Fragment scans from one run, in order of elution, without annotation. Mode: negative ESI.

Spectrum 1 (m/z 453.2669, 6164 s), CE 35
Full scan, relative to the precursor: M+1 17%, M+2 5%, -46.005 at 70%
> "200.831","3"
> "407.337","92"
> "408.358","100"
> "435.234","9"
> "436.146","7"

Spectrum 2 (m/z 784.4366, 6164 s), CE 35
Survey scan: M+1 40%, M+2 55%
> "439.264","3"
> "453.197","1"
> "454.199","100"
> "730.690","2"
> "748.486","18"
> "766.769","1"

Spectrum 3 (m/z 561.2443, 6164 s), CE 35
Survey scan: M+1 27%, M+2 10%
> "457.753","1"
> "473.343","100"
> "499.401","14"
> "517.193","4"
> "542.686","2"
> "543.535","4"

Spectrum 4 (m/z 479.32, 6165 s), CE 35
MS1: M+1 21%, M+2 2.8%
> "225.067","7"
> "299.353","100"
> "380.160","6"
> "402.447","5"
> "411.081","10"
> "417.341","9"
> "432.973","39"
> "433.708","28"
> "435.271","24"
> "447.294","6"
> "461.263","37"
> "462.682","8"
> "463.545","5"
> "477.289","10"

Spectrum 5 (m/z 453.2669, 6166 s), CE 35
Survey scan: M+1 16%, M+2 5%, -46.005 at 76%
> "407.349","100"
> "435.067","6"

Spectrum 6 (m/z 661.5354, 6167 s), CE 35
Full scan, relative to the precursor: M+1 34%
> "407.110","27"
> "428.946","17"
> "499.162","21"
> "509.198","20"
> "532.154","36"
> "565.195","31"
> "575.565","16"
> "605.925","17"
> "617.618","83"
> "625.568","26"
> "626.349","43"
> "643.260","100"
> "644.120","43"
> "646.191","21"

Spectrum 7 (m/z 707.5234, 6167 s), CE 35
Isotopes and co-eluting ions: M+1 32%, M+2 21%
> "299.320","100"
> "300.272","65"
> "443.465","14"
> "563.857","20"
> "635.053","17"
> "645.194","14"
> "646.037","16"
> "648.973","18"
> "649.781","13"
> "654.446","24"
> "672.345","17"
> "689.670","69"
> "690.662","36"
> "693.569","23"

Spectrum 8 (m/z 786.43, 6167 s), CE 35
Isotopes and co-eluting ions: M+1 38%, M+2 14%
> "441.365","3"
> "454.233","16"
> "455.468","37"
> "456.262","100"
> "456.883","2"
> "577.406","3"
> "713.746","2"
> "728.171","2"
> "740.895","5"
> "741.745","2"
> "748.529","13"
> "749.591","4"
> "750.703","8"
> "767.694","3"

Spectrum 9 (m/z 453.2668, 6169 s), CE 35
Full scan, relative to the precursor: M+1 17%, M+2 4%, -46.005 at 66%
> "407.322","100"
> "434.663","2"
> "435.355","3"

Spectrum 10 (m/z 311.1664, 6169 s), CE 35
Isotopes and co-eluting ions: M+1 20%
> "169.957","3"
> "182.960","100"
> "183.969","15"
> "197.083","10"
> "197.954","8"
> "212.040","2"
> "225.149","3"
> "226.182","2"
> "239.139","5"
> "247.188","7"
> "249.269","2"
> "253.149","2"
> "293.243","9"

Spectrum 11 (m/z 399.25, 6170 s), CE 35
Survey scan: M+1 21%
> "166.891","5"
> "253.175","5"
> "297.368","18"
> "311.384","7"
> "315.351","5"
> "325.355","100"
> "327.395","15"
> "337.327","12"
> "341.216","6"
> "343.413","57"
> "345.342","23"
> "354.238","7"
> "355.263","22"
> "381.342","74"

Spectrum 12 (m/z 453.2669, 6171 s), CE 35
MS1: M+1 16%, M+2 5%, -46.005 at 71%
> "407.349","100"
> "434.970","4"

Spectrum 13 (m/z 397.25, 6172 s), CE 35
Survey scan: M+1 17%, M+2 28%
> "158.934","4"
> "299.361","4"
> "307.050","4"
> "317.209","6"
> "327.130","11"
> "335.373","11"
> "337.370","4"
> "339.377","21"
> "343.363","100"
> "344.046","3"
> "351.230","4"
> "353.308","11"
> "379.247","17"
> "380.210","3"

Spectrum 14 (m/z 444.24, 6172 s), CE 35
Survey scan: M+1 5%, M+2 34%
> "178.934","23"
> "184.144","8"
> "285.237","13"
> "329.236","8"
> "338.140","20"
> "353.224","80"
> "369.264","9"
> "371.154","9"
> "389.249","52"
> "399.715","71"
> "407.263","100"
> "408.465","93"
> "425.278","68"
> "426.291","33"

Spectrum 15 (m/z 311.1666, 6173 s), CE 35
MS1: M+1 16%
> "169.916","5"
> "182.977","100"
> "184.043","16"
> "197.040","14"
> "198.033","5"
> "211.106","3"
> "212.103","3"
> "225.129","3"
> "225.950","2"
> "239.147","4"
> "240.130","4"
> "249.222","3"
> "267.213","3"
> "293.242","13"

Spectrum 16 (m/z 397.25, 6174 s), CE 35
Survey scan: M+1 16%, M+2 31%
> "116.957","3"
> "241.071","4"
> "265.162","6"
> "283.143","4"
> "299.231","4"
> "325.381","100"
> "335.369","9"
> "339.324","17"
> "343.391","88"
> "351.408","8"
> "352.835","5"
> "360.996","4"
> "369.309","3"
> "379.284","32"

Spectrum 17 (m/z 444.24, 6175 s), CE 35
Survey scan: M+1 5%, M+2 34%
> "205.069","8"
> "255.295","24"
> "337.261","9"
> "339.093","8"
> "365.751","8"
> "369.305","12"
> "387.456","100"
> "388.321","25"
> "389.246","41"
> "399.331","14"
> "401.234","11"
> "407.317","56"
> "408.384","29"
> "425.381","46"

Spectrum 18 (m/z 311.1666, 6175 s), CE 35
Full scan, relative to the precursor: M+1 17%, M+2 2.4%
> "169.985","5"
> "182.986","100"
> "183.938","17"
> "196.972","15"
> "198.131","6"
> "212.101","3"
> "225.080","3"
> "239.136","6"
> "240.191","5"
> "247.156","6"
> "249.034","2"
> "253.250","3"
> "267.290","5"
> "293.366","8"

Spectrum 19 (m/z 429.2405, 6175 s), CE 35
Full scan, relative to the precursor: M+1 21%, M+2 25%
> "179.072","20"
> "271.326","8"
> "323.388","7"
> "325.202","14"
> "339.385","100"
> "341.404","65"
> "343.257","11"
> "353.430","8"
> "355.362","7"
> "357.297","8"
> "371.303","6"
> "383.065","9"
> "410.368","8"
> "411.314","43"

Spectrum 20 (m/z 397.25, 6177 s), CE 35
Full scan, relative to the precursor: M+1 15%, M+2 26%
> "241.055","3"
> "265.029","4"
> "295.088","2"
> "313.242","2"
> "325.372","100"
> "333.116","7"
> "336.999","4"
> "339.400","9"
> "343.410","85"
> "351.273","7"
> "353.060","13"
> "353.698","2"
> "359.243","6"
> "379.248","17"

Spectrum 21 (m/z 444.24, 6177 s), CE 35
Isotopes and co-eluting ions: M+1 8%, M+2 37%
> "178.960","14"
> "271.160","10"
> "326.281","14"
> "335.216","37"
> "353.381","38"
> "354.381","10"
> "387.325","100"
> "388.447","33"
> "389.358","29"
> "390.431","10"
> "399.373","28"
> "425.435","54"
> "426.358","30"
> "427.238","26"

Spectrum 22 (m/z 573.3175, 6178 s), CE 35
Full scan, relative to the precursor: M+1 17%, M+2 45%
> "401.487","1"
> "435.327","1"
> "517.511","2"
> "518.955","7"
> "519.563","100"
> "529.145","2"
> "555.590","5"

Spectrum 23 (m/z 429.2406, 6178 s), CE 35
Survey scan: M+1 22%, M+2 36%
> "179.047","29"
> "263.151","9"
> "321.361","8"
> "339.246","100"
> "341.340","83"
> "343.197","9"
> "357.392","13"
> "371.291","10"
> "381.202","11"
> "385.252","18"
> "387.324","9"
> "409.496","12"
> "410.403","14"
> "411.407","71"

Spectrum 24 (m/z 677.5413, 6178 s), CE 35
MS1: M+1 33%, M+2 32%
> "271.141","32"
> "339.668","27"
> "410.341","33"
> "425.283","37"
> "548.720","25"
> "607.312","25"
> "617.046","81"
> "619.422","100"
> "623.662","38"
> "625.305","48"
> "634.686","45"
> "635.761","37"
> "643.742","28"
> "661.723","81"

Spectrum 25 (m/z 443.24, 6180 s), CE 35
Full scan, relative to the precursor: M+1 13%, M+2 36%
> "253.222","18"
> "255.168","14"
> "321.254","14"
> "335.327","13"
> "337.420","16"
> "339.342","13"
> "353.372","59"
> "355.257","15"
> "384.724","16"
> "387.371","100"
> "389.097","35"
> "406.801","16"
> "425.272","27"
> "425.879","13"

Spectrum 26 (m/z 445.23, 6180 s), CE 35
> "268.199","24"
> "279.185","20"
> "339.265","24"
> "353.160","24"
> "381.176","51"
> "383.184","43"
> "389.384","64"
> "400.253","28"
> "401.406","19"
> "407.447","72"
> "408.331","19"
> "409.283","19"
> "417.494","57"
> "427.336","100"

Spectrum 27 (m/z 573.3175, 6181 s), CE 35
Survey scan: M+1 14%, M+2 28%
> "519.455","100"
> "520.067","2"
> "537.310","1"
> "555.526","2"

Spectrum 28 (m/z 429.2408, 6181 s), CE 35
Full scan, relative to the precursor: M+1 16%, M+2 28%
> "178.906","23"
> "201.109","9"
> "263.154","13"
> "298.983","7"
> "321.261","19"
> "339.376","100"
> "341.245","58"
> "355.397","16"
> "357.290","31"
> "371.376","15"
> "387.367","24"
> "411.372","59"
> "412.073","10"
> "414.451","12"

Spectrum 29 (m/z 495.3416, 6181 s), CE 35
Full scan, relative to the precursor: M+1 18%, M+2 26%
> "315.094","8"
> "431.101","100"
> "435.529","7"
> "437.433","17"
> "449.266","7"
> "450.714","12"
> "451.464","13"
> "458.673","7"
> "459.468","11"
> "476.441","14"
> "477.468","73"
> "478.571","20"
> "479.398","33"
> "480.319","7"

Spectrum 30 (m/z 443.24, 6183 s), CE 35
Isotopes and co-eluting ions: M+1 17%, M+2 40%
> "293.126","13"
> "340.319","12"
> "353.338","49"
> "355.430","14"
> "369.320","9"
> "371.343","11"
> "387.361","92"
> "389.465","10"
> "399.478","17"
> "407.377","100"
> "413.144","11"
> "424.109","12"
> "425.120","59"
> "426.244","10"

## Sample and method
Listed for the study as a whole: food metagenome, blank sample
Acquired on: LTQ-FT (Thermo Fisher Scientific)
Sample: organism: food metagenome; food: Liquid milk
Project: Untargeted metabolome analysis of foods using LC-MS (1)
